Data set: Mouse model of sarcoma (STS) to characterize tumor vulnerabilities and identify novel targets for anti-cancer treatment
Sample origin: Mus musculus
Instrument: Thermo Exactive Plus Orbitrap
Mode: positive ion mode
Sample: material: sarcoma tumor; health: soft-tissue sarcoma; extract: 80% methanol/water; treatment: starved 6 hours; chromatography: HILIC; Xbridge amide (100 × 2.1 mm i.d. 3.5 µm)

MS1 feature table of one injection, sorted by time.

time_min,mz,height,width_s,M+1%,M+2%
8.58,852.006,4.0e4,8,-,-
8.58,849.583,3.8e4,10,-,-
8.58,156.070,3.4e4,12,-,-
8.58,849.651,2.8e4,7,-,-
8.58,853.647,2.8e4,8,-,-
8.58,848.156,2.7e4,11,-,-
8.58,155.082,2.4e4,24,-,-
8.58,283.150,2.4e4,23,-,-
8.58,206.067,2.4e4,21,-,-
8.58,853.933,2.2e4,11,-,-
8.58,158.071,2.0e4,24,-,-
8.60,375.224,1.4e5,7,20,-
8.60,852.219,5.9e4,7,-,-
8.60,849.725,3.7e4,6,-,-
8.60,154.059,3.7e4,20,-,-
8.60,849.438,3.5e4,7,58,-
8.60,254.117,3.2e4,6,-,-
8.60,852.579,3.2e4,7,-,-
8.60,322.993,3.0e4,24,-,-
8.60,416.287,2.4e4,7,-,-
8.60,260.186,2.4e4,21,-,-
8.60,853.719,2.2e4,9,-,-
8.60,853.863,2.2e4,10,-,-
8.60,745.944,1.8e4,13,-,-
8.63,400.145,1.7e5,7,18,-
8.63,129.102,1.3e5,9,-,-
8.63,262.140,1.2e5,9,12,-
8.63,188.116,1.1e5,7,-,-
8.63,143.039,6.5e4,25,-,-
8.63,179.991,5.8e4,24,-,-
8.63,140.068,5.0e4,25,-,-
8.63,848.299,3.6e4,16,-,-
8.63,852.365,3.5e4,7,-,-
8.63,187.001,3.3e4,25,-,-
8.63,247.094,3.3e4,21,-,-
8.63,176.023,3.0e4,20,-,-
8.63,178.036,3.0e4,27,-,-
8.63,848.512,2.4e4,11,-,-
8.63,795.470,2.2e4,8,-,-
8.63,849.867,2.2e4,13,-,-
8.63,458.298,2.2e4,9,-,-
8.63,169.058,1.9e4,16,-,-
8.65,484.277,1.0e5,7,29,-
8.65,262.151,8.1e4,10,-,-
8.65,148.097,5.1e4,13,-,-
8.65,195.969,4.6e4,20,-,-
8.65,852.150,4.2e4,10,61,-
8.65,846.800,3.9e4,13,-,-
8.65,851.150,3.5e4,9,-,-
8.65,156.108,3.4e4,9,-,-
8.65,172.153,3.1e4,29,-,-
8.65,852.292,3.0e4,8,-,-
8.65,848.082,2.2e4,10,-,-
8.65,225.124,2.1e4,10,-,-
8.65,319.162,2.0e4,13,-,-
8.65,790.346,2.0e4,10,-,-
8.65,144.039,2.0e4,25,-,-
8.68,684.256,3.5e5,7,29,10
8.68,85.029,1.8e5,7,-,-
8.68,97.029,1.8e5,7,-,-
8.68,667.230,1.2e5,7,27,-
8.68,325.113,1.2e5,7,-,-
8.68,689.212,1.1e5,7,28,-
8.68,145.050,6.9e4,7,-,-
8.68,191.626,6.2e4,7,-,-
8.68,649.219,5.3e4,6,-,-
8.68,234.145,4.4e4,9,-,-
8.68,848.226,2.9e4,18,-,-
8.68,161.030,2.5e4,24,-,-
8.68,849.797,1.9e4,12,-,-
8.70,160.108,1.4e5,10,-,-
8.70,275.172,7.2e4,6,-,-
8.70,487.166,5.6e4,7,-,-
8.70,302.208,4.2e4,17,-,-
8.70,303.178,3.9e4,6,-,-
8.70,103.006,2.7e4,24,-,-
8.70,148.061,2.3e4,24,-,-
8.70,111.068,1.9e4,20,-,-
8.72,141.051,3.5e4,23,-,-
8.72,154.942,3.1e4,25,-,-
8.72,145.109,3.0e4,17,-,-
8.72,148.080,1.9e4,21,-,-
8.75,101.008,1.3e5,29,-,-
8.75,104.071,8.6e4,25,-,-
8.75,225.117,5.1e4,9,-,-
8.75,276.167,3.4e4,7,-,-
8.75,221.021,2.5e4,21,-,-
8.75,165.114,2.4e4,25,-,-
8.75,113.107,2.3e4,24,-,-
8.77,127.098,3.5e5,26,-,-
8.77,114.091,3.3e5,65,7,-
8.77,178.059,2.1e5,17,6,-
8.77,112.087,1.8e5,29,7,-
8.77,181.029,1.8e5,28,-,-
8.77,131.118,1.5e5,15,-,-
8.77,101.071,1.3e5,27,-,-
8.77,152.048,1.3e5,26,-,-
8.77,132.072,1.1e5,15,-,-
8.77,170.072,9.5e4,54,-,-
8.77,123.040,8.5e4,27,-,-
8.77,157.074,7.9e4,15,-,-
8.77,97.991,7.7e4,26,-,-
8.77,132.081,6.9e4,9,-,-
8.77,127.123,6.4e4,25,-,-
8.77,100.076,6.0e4,27,-,-
8.77,156.070,5.5e4,13,-,-
8.77,283.019,5.2e4,23,-,-
8.77,131.101,5.1e4,25,-,-
8.77,89.107,4.4e4,15,-,-
8.77,203.007,3.9e4,24,-,-
8.77,154.045,3.8e4,24,-,-
8.77,91.054,3.7e4,29,-,-
8.77,76.076,3.5e4,25,-,-
8.77,156.082,3.5e4,13,-,-
8.77,74.071,3.4e4,26,-,-
8.77,85.065,3.1e4,23,-,-
8.77,200.041,3.1e4,16,-,-
8.77,192.160,3.0e4,24,-,-
8.77,118.082,3.0e4,15,-,-
8.77,99.531,2.7e4,21,-,-
8.77,156.150,2.6e4,23,-,-
8.77,147.064,2.6e4,25,-,-
8.77,392.288,2.6e4,24,-,-
8.77,129.066,2.3e4,24,-,-
8.77,198.986,2.1e4,21,-,-
8.77,186.912,2.1e4,6,-,-
8.77,208.170,1.9e4,21,-,-
8.77,87.055,1.9e4,21,-,-
8.80,123.055,4.2e5,26,-,-
8.80,136.062,3.1e5,15,5,3
8.80,72.081,2.1e5,16,6,-
8.80,100.024,1.3e5,23,13,16
8.80,246.156,1.2e5,7,-,-
8.80,142.948,1.1e5,17,-,-
8.80,128.954,7.2e4,15,-,-
8.80,104.992,7.1e4,23,-,-
8.80,132.073,6.5e4,9,-,-
8.80,327.009,5.4e4,28,-,-
8.80,120.102,4.6e4,28,-,-
8.80,112.051,4.6e4,25,-,-
8.80,156.084,4.2e4,16,-,-
8.80,313.144,4.2e4,25,-,-
8.80,155.975,4.0e4,19,-,-
8.80,145.076,3.6e4,24,-,-
8.80,262.907,3.5e4,15,-,-
8.80,156.072,3.5e4,10,-,-
8.80,151.097,3.4e4,24,-,-
8.80,97.040,3.0e4,23,-,-
8.80,200.023,3.0e4,25,-,-
8.80,144.982,2.9e4,12,-,-
8.80,279.160,2.8e4,21,-,-
8.80,82.065,2.5e4,24,-,-
8.80,118.035,2.3e4,21,-,-
8.80,102.009,2.2e4,25,-,-
8.80,133.083,2.1e4,12,-,-
8.80,83.536,2.0e4,21,-,-
8.80,222.113,1.9e4,23,-,-
8.82,116.986,3.3e5,24,-,-
8.82,106.086,2.1e5,9,-,-
8.82,177.007,3.1e4,24,-,-
8.82,262.176,2.9e4,6,-,-
8.82,118.091,2.5e4,15,-,-
8.82,336.129,2.5e4,6,-,-
8.82,96.044,2.3e4,23,-,-
8.82,118.083,2.1e4,7,-,-
8.82,179.040,2.0e4,19,-,-
8.82,101.060,1.9e4,25,-,-
8.85,194.033,2.0e5,9,-,-
8.85,160.046,1.5e5,23,12,15
8.85,232.125,9.4e4,7,16,-
8.85,119.019,9.2e4,23,-,-
8.85,180.904,3.9e4,4,-,-
8.85,202.056,3.1e4,21,-,-
8.85,846.308,2.7e4,6,-,-
8.87,144.928,1.1e5,6,-,-
8.87,134.997,6.0e4,21,-,-
8.87,158.922,4.0e4,6,-,-
8.89,170.033,2.6e5,7,-,-
8.89,78.956,1.9e5,5,-,-
8.89,196.878,1.1e5,5,-,-
8.89,222.030,1.0e5,9,-,-
8.89,298.993,8.6e4,6,-,-
8.89,387.011,5.7e4,6,-,-
8.89,152.022,4.3e4,6,-,-
8.89,148.133,3.9e4,7,-,-
8.91,232.842,3.8e5,5,-,-
8.91,162.900,2.4e5,6,-,-
8.91,316.786,2.3e5,6,-,-
8.91,317.042,2.2e5,5,-,-
8.91,207.989,2.1e5,6,-,-
8.91,276.832,1.8e5,6,-,-
8.91,279.086,1.2e5,6,-,-
8.91,252.919,1.1e5,7,-,-
8.91,252.806,1.1e5,6,-,-
8.91,306.775,1.1e5,5,-,-
8.91,236.941,1.0e5,7,-,-
8.91,94.927,7.2e4,6,-,-
8.91,424.967,4.6e4,5,-,-
8.91,196.953,4.5e4,6,-,-
8.91,296.067,4.4e4,4,-,-
